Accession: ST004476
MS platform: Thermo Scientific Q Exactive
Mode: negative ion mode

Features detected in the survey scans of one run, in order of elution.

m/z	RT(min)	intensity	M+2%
236.918	6.17	6.9e4	-
182.989	6.17	6.2e4	-
158.082	6.17	4.9e4	-
392.937	6.17	4.3e4	-
248.973	6.17	4.1e4	-
262.955	6.18	1.6e5	-
116.929	6.18	1.5e5	-
160.935	6.18	1.3e5	-
122.025	6.18	1.1e5	-
101.981	6.18	9.2e4	-
218.006	6.18	9.1e4	-
196.983	6.18	8.2e4	-
166.016	6.18	7.7e4	-
145.971	6.18	7.7e4	-
92.011	6.18	7.4e4	-
94.965	6.18	7.2e4	-
172.958	6.18	6.4e4	-
157.976	6.18	5.7e4	-
124.984	6.18	5.6e4	-
85.004	6.18	5.1e4	-
158.939	6.19	1.9e5	-
98.949	6.19	1.4e5	-
135.045	6.19	1.3e5	-
344.958	6.19	1.0e5	-
156.912	6.19	9.8e4	-
105.955	6.19	9.6e4	-
100.946	6.19	5.4e4	-
158.910	6.19	4.9e4	-
269.212	6.19	4.6e4	-
157.123	6.20	2.4e5	-
278.986	6.20	2.0e5	-
418.974	6.20	1.0e5	-
112.923	6.20	6.7e4	-
325.184	6.20	6.1e4	-
299.006	6.21	3.0e5	-
180.038	6.21	2.1e5	-
360.989	6.21	2.1e5	-
265.075	6.21	2.1e5	-
246.981	6.21	2.0e5	-
120.017	6.21	1.5e5	-
442.992	6.21	1.4e5	-
215.015	6.21	1.3e5	-
108.013	6.21	1.3e5	-
346.260	6.21	9.4e4	-
146.025	6.21	7.9e4	-
390.001	6.22	4.1e5	-
197.048	6.22	3.4e5	-
328.984	6.22	2.2e5	-
135.051	6.22	1.5e5	-
225.994	6.23	4.0e5	-
381.009	6.23	1.5e5	-
190.015	6.23	1.3e5	-
387.274	6.24	3.0e5	-
822.006	6.24	2.0e5	-
472.003	6.24	1.9e5	-
780.000	6.24	1.7e5	-
813.015	6.24	1.7e5	-
224.999	6.24	1.5e5	-
553.011	6.25	4.2e5	-
697.998	6.25	2.6e5	-
731.012	6.26	3.0e5	-
537.016	6.26	2.9e5	-
365.032	6.26	2.6e5	-
809.522	6.26	2.6e5	-
591.024	6.26	2.6e5	-
305.085	6.26	1.2e5	-
985.007	6.27	4.4e5	-
686.519	6.27	4.1e5	-
932.025	6.27	4.0e5	-
362.982	6.27	3.4e5	-
563.012	6.27	2.9e5	-
691.186	6.27	2.3e5	-
203.032	6.27	1.1e5	-
658.000	6.27	1.1e5	-
182.013	6.27	1.1e5	-
897.497	6.28	4.3e5	-
280.978	6.28	4.1e5	-
82.003	6.28	4.0e5	-
455.013	6.28	3.5e5	-
551.446	6.28	2.4e5	-
619.019	6.28	1.2e5	-
72.072	6.28	7.8e4	-
768.521	6.29	4.3e5	-
97.027	6.29	2.1e5	-
113.993	6.29	2.0e5	-
140.799	6.29	1.6e5	-
282.975	6.29	1.0e5	-
577.548	6.29	9.8e4	-
85.595	6.30	8.0e4	-
80.925	6.30	6.6e4	-
973.027	6.31	3.9e5	-
210.000	6.31	3.8e5	-
292.003	6.31	2.2e5	-
592.033	6.31	3.7e5	-
374.005	6.31	6.4e4	-
633.537	6.32	3.9e5	-
550.615	6.32	2.5e5	-
157.012	6.32	2.5e5	-
769.023	6.32	2.2e5	-
125.993	6.32	1.1e5	-
716.542	6.32	1.1e5	-
124.002	6.33	4.1e5	-
198.975	6.33	2.9e5	-
891.524	6.33	2.2e5	-
932.526	6.33	1.8e5	-
72.435	6.34	6.4e4	-
346.019	6.35	3.7e5	-
82.002	6.35	2.7e5	-
891.024	6.37	2.9e5	-
727.520	6.37	2.9e5	-
140.009	6.37	2.4e5	-
155.032	6.37	2.2e5	-
904.007	6.38	2.2e5	-
862.002	6.38	1.1e5	-
850.524	6.39	2.6e5	-
97.027	6.39	1.9e5	-
493.994	6.39	9.7e4	-
469.353	6.41	2.6e5	-
279.092	6.41	2.4e5	-
615.994	6.41	2.2e5	-
112.986	6.41	1.9e5	-
72.436	6.41	5.4e4	-
551.451	6.43	6.7e4	-
697.998	6.44	2.2e5	-
658.000	6.44	1.5e5	-
635.014	6.45	2.7e5	-
386.784	6.46	4.2e5	-
365.031	6.46	3.2e5	-
140.799	6.46	1.9e5	-
471.008	6.46	1.6e5	-
822.005	6.46	1.5e5	-
354.021	6.46	1.5e5	-
92.975	6.47	3.7e5	-
563.012	6.47	2.7e5	-
113.993	6.47	2.5e5	-
428.022	6.47	1.9e5	-
155.032	6.47	1.8e5	-
203.032	6.47	1.4e5	-
108.013	6.48	2.8e5	-
610.069	6.48	2.0e5	-
171.027	6.48	1.8e5	-
190.015	6.49	3.1e5	-
94.981	6.49	2.1e5	-
463.012	6.49	1.6e5	-
668.977	6.49	6.8e4	-
224.999	6.50	1.7e5	-
740.002	6.50	1.4e5	-
750.979	6.50	1.4e5	-
238.994	6.51	2.6e5	-
170.043	6.51	1.4e5	-
780.000	6.52	2.0e5	-
447.066	6.52	1.3e5	-
844.962	6.52	5.4e4	-
709.979	6.52	5.4e4	-
389.291	6.53	2.8e5	-
299.006	6.53	2.5e5	-
447.034	6.53	2.2e5	-
381.009	6.53	1.8e5	-
417.322	6.53	1.5e5	-
346.260	6.53	1.4e5	-
88.004	6.53	1.1e5	-
125.993	6.53	1.0e5	-
510.025	6.53	6.1e4	-
283.060	6.54	1.6e5	-
115.076	6.54	1.3e5	-
411.991	6.54	1.1e5	-
616.495	6.54	1.1e5	-
586.974	6.54	9.0e4	-
284.029	6.54	5.7e4	-
285.026	6.54	5.7e4	-
267.090	6.55	1.3e5	-
92.011	6.55	9.6e4	-
537.016	6.55	5.6e4	-
692.072	6.56	1.7e5	-
697.998	6.56	1.4e5	-
762.960	6.56	1.3e5	-
239.059	6.56	1.2e5	-
201.020	6.57	9.6e4	-
926.965	6.57	8.5e4	-
100.010	6.57	5.2e4	-
194.988	6.57	4.4e4	-
82.003	6.58	2.1e5	-
226.081	6.58	8.7e4	-
140.009	6.59	1.5e5	-
144.077	6.60	1.7e5	-
116.035	6.60	1.1e5	-
554.006	6.60	8.4e4	-
127.015	6.60	7.0e4	-
352.213	6.60	4.1e4	-
74.024	6.60	3.1e5	-
180.038	6.60	2.7e5	-
215.015	6.60	1.2e5	-
168.066	6.60	8.1e4	-
137.028	6.61	1.2e5	-
141.053	6.61	1.1e5	-
161.045	6.61	9.2e4	-
197.048	6.62	3.9e5	-
120.017	6.62	2.6e5	-
103.957	6.62	1.2e5	-
166.983	6.62	1.2e5	-
137.025	6.62	1.2e5	-
293.176	6.62	1.0e5	-
131.091	6.62	9.5e4	-
146.024	6.62	8.6e4	-
120.055	6.62	7.5e4	-
113.061	6.62	6.8e4	-
249.025	6.62	6.3e4	-
112.986	6.63	3.6e5	-
256.086	6.63	3.2e5	-
74.024	6.63	3.0e5	-
265.075	6.63	2.5e5	-
102.056	6.63	1.7e5	-
221.030	6.63	1.5e5	-
154.994	6.63	8.0e4	-
140.976	6.63	7.3e4	-
614.986	6.63	6.7e4	-
239.077	6.63	6.7e4	-
844.963	6.63	6.2e4	-
627.975	6.63	5.8e4	-
140.992	6.64	2.7e5	-
138.988	6.64	1.2e5	-
157.994	6.64	9.6e4	-
239.129	6.64	8.5e4	-
166.015	6.64	8.3e4	-
532.982	6.64	6.4e4	-
468.044	6.64	5.8e4	-
196.994	6.64	5.6e4	-
696.988	6.64	5.4e4	-
235.181	6.65	1.2e5	-
140.994	6.65	1.0e5	-
322.123	6.65	1.0e5	-
136.040	6.65	9.3e4	-
114.936	6.65	9.1e4	-
311.168	6.65	7.8e4	-
102.020	6.65	7.2e4	-
140.910	6.65	6.7e4	-
205.160	6.65	6.3e4	-
99.045	6.65	5.6e4	-
191.056	6.65	5.5e4	-
141.000	6.66	3.5e5	-
118.993	6.66	2.3e5	-
202.026	6.66	2.3e5	-
314.946	6.66	1.6e5	-
222.036	6.66	1.2e5	-
164.072	6.66	8.6e4	-
140.969	6.66	7.1e4	-
232.975	6.66	6.8e4	-
598.954	6.66	6.3e4	-
215.051	6.66	6.3e4	-
386.042	6.66	5.7e4	-
100.040	6.66	4.5e4	-
329.987	6.66	4.4e4	-
120.035	6.67	2.7e5	-
94.972	6.67	1.6e5	-
135.045	6.67	1.2e5	-
680.957	6.67	6.7e4	-
112.923	6.67	4.6e4	-
259.129	6.67	4.5e4	-
149.944	6.68	2.2e5	-
108.046	6.68	8.3e4	-
117.075	6.68	6.4e4	-
94.965	6.68	5.8e4	-
224.165	6.68	4.9e4	-
181.091	6.68	4.3e4	-
107.036	6.68	4.2e4	-
121.039	6.69	2.8e5	-
119.077	6.69	2.6e5	-
103.957	6.69	1.8e5	-
368.977	6.69	1.2e5	-
105.955	6.69	1.1e5	-
450.980	6.69	1.0e5	-
100.946	6.69	6.3e4	-
242.052	6.69	4.9e4	-
158.910	6.69	4.3e4	-
328.984	6.70	2.9e5	-
158.989	6.70	1.8e5	-
82.003	6.70	8.4e4	-
124.984	6.70	8.0e4	-
110.036	6.70	7.3e4	-
162.940	6.70	6.6e4	-
214.039	6.70	6.3e4	-
119.947	6.70	5.9e4	-
115.015	6.70	5.1e4	-
298.177	6.70	4.6e4	-
82.041	6.70	4.4e4	-
105.018	6.70	4.4e4	-
119.976	6.71	2.3e5	-
516.951	6.71	7.7e4	-
191.108	6.71	4.9e4	-
266.187	6.71	4.8e4	-
98.949	6.72	1.6e5	-
236.971	6.72	9.1e4	-
117.929	6.72	8.4e4	-
218.006	6.72	7.7e4	-
182.988	6.72	7.0e4	-
119.008	6.72	4.8e4	-
200.023	6.73	2.9e5	-
203.023	6.73	2.6e5	-
234.976	6.73	2.6e5	-
82.030	6.73	2.2e5	-
148.970	6.73	1.8e5	-
147.963	6.73	1.0e5	-
304.039	6.73	9.9e4	-
201.983	6.73	9.0e4	-
85.004	6.73	5.5e4	-
159.887	6.73	5.2e4	-
112.004	6.73	4.4e4	-
160.935	6.74	3.4e5	-
157.976	6.74	2.1e5	-
159.939	6.74	1.3e5	-
235.953	6.74	6.4e4	-
158.939	6.75	3.6e5	-
101.981	6.75	1.6e5	-
172.958	6.75	9.3e4	-
174.992	6.75	9.0e4	-
166.016	6.75	7.5e4	-
246.981	6.76	3.8e5	-
134.865	6.76	3.3e5	-
118.994	6.76	2.6e5	-
134.866	6.76	2.0e5	-
135.051	6.76	1.2e5	-
136.863	6.76	1.2e5	-
202.029	6.76	1.0e5	-
434.948	6.76	8.7e4	-
158.082	6.76	4.9e4	-
392.938	6.76	4.7e4	-
150.921	6.76	4.5e4	-
388.021	6.76	4.1e4	-
286.974	6.77	1.7e5	-
352.945	6.77	1.2e5	-
114.020	6.77	9.8e4	-
136.862	6.77	4.5e4	-
133.051	6.78	7.7e4	-
176.984	6.78	6.3e4	-
123.056	6.78	5.4e4	-
119.076	6.79	2.3e5	-
310.935	6.79	1.2e5	-
181.014	6.80	1.4e5	-
289.948	6.80	4.1e4	-
270.942	6.80	2.2e5	-
145.971	6.80	1.3e5	-
334.896	6.80	8.3e4	-
119.077	6.81	2.4e5	-
105.955	6.81	9.2e4	-
100.986	6.82	6.8e4	-
201.113	6.82	6.0e4	-
294.903	6.83	1.6e5	-
400.868	6.84	8.4e4	-
249.956	6.84	5.4e4	-
376.906	6.84	5.3e4	-
158.043	6.84	5.2e4	-
245.997	6.84	4.7e4	-
162.960	6.86	3.5e5	-
228.932	6.86	3.0e5	-
188.939	6.86	1.8e5	-
202.033	6.86	6.0e4	-
440.886	6.86	5.6e4	-
273.917	6.86	4.7e4	-
313.909	6.86	4.2e4	-
118.010	6.86	4.1e4	-
119.076	6.87	2.1e5	-
272.922	6.87	6.8e4	-
164.039	6.88	3.8e5	-
135.045	6.88	1.1e5	-
207.945	6.88	9.4e4	-
140.035	6.89	3.0e5	-
356.904	6.89	6.8e4	-
105.019	6.89	6.6e4	-
96.045	6.89	3.3e5	-
171.066	6.89	9.0e4	-
235.953	6.89	5.8e4	-
376.066	6.89	5.8e4	-
184.025	6.90	3.7e5	-
194.906	6.91	1.3e5	-
149.045	6.91	4.4e4	-
156.028	6.92	2.4e5	-
182.009	6.92	1.6e5	-
313.001	6.95	5.3e4	-
265.083	6.96	1.6e5	-
331.050	6.97	6.3e4	-
430.390	6.97	5.0e4	-
119.077	6.98	2.3e5	-
273.008	6.98	2.1e5	-
309.068	6.98	1.7e5	-
355.011	6.98	4.8e4	-
292.014	6.98	4.5e4	-
106.041	6.99	1.8e5	-
207.036	6.99	9.8e4	-
88.004	7.00	1.3e5	-
289.039	7.00	1.1e5	-
106.024	7.00	6.1e4	-
145.007	7.00	4.6e4	-
286.102	7.01	7.5e4	-
99.045	7.02	5.2e4	-
249.047	7.04	3.9e5	-
145.005	7.04	3.1e5	-
118.993	7.04	2.3e5	-
166.016	7.04	7.9e4	-
229.044	7.04	7.8e4	-
129.019	7.05	2.4e5	-
